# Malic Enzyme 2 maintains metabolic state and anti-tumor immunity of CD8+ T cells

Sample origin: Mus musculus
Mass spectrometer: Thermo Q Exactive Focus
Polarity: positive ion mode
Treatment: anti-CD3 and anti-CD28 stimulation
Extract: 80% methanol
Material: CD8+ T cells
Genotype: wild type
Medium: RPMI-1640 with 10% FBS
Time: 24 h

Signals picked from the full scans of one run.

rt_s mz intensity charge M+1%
739 305.991 1.8e5 - -
739 340.098 1.4e5 - -
739 245.012 1.4e5 - -
739 265.999 1.3e5 - -
739 242.037 1.3e5 - -
739 337.072 1.1e5 - -
739 254.031 1.1e5 - -
740 117.074 2.3e6 1 8
740 171.149 1.1e6 - -
740 138.053 6.5e5 - -
740 219.018 2.0e5 - -
740 236.020 2.0e5 - -
740 297.080 1.6e5 - -
740 285.005 1.3e5 - -
741 359.124 5.4e5 - -
741 214.039 2.6e5 - -
741 263.074 2.2e5 - -
741 318.024 1.7e5 - -
742 203.046 2.5e5 - -
742 200.027 1.9e5 - -
742 318.116 1.3e5 - -
743 421.063 1.2e5 - -
744 158.012 2.1e6 - -
744 386.124 2.2e5 - -
744 339.345 2.2e5 - -
744 117.068 1.4e5 - -
744 215.139 1.2e5 - -
744 116.088 1.1e5 - -
745 360.324 5.2e5 1 26
745 288.087 2.2e5 - -
745 408.308 2.0e5 1 29
745 277.089 1.6e5 - -
745 246.104 1.3e5 - -
746 72.081 1.8e6 - -
746 262.077 1.5e6 1 10
746 171.149 9.5e5 - -
746 323.077 4.2e5 1 11
746 256.069 3.5e5 - -
746 107.967 2.7e5 - -
746 159.076 2.0e5 - -
746 203.048 1.4e5 - -
747 125.107 9.7e5 - -
747 149.023 7.9e5 - -
747 224.122 3.2e5 - -
747 324.147 2.7e5 - -
747 90.091 2.7e5 - -
747 241.093 1.9e5 - -
747 392.313 1.3e5 - -
748 106.086 2.9e5 - -
752 128.954 1.9e6 - -
752 338.342 8.5e5 - -
752 205.082 1.7e5 - -
752 150.112 1.7e5 - -
752 219.047 1.5e5 - -
752 304.261 1.1e5 - -
753 282.279 3.2e5 1 19
753 575.130 1.3e5 - -
756 247.058 6.9e5 - -
756 269.040 2.0e5 - -
756 291.022 1.2e5 - -
759 297.166 8.0e5 - -
759 80.948 7.2e5 - -
759 319.148 4.9e5 - -
759 161.024 2.6e5 - -
759 82.945 2.2e5 - -
760 293.044 2.7e5 - -
760 315.026 1.1e5 - -
761 144.982 7.3e5 - -
761 234.918 4.0e5 - -
761 274.910 2.6e5 - -
761 268.893 2.5e5 - -
761 144.102 2.3e5 - -
761 162.929 2.2e5 - -
761 247.907 1.3e5 - -
761 308.886 1.2e5 - -
761 313.879 1.2e5 - -
763 253.924 1.4e5 - -
763 340.882 1.4e5 - -
764 202.922 3.3e5 - -
764 178.107 2.9e5 - -
764 244.932 1.5e5 - -
766 128.954 1.9e6 - -
766 204.134 1.1e6 - -
766 168.946 2.0e5 - -
766 319.895 1.7e5 - -
766 184.980 1.2e5 - -
769 204.940 1.9e5 - -
770 194.117 1.1e5 - -
776 130.086 3.0e5 - -
777 101.071 5.4e5 - -
777 182.090 5.0e5 - -
778 147.113 1.7e5 - -
778 190.993 1.5e5 - -
780 224.128 1.3e5 - -
784 176.128 3.3e5 - -
784 375.322 2.6e5 - -
784 233.915 1.1e5 - -
785 253.999 2.5e5 - -
785 383.400 2.4e5 - -
787 214.006 7.8e5 - -
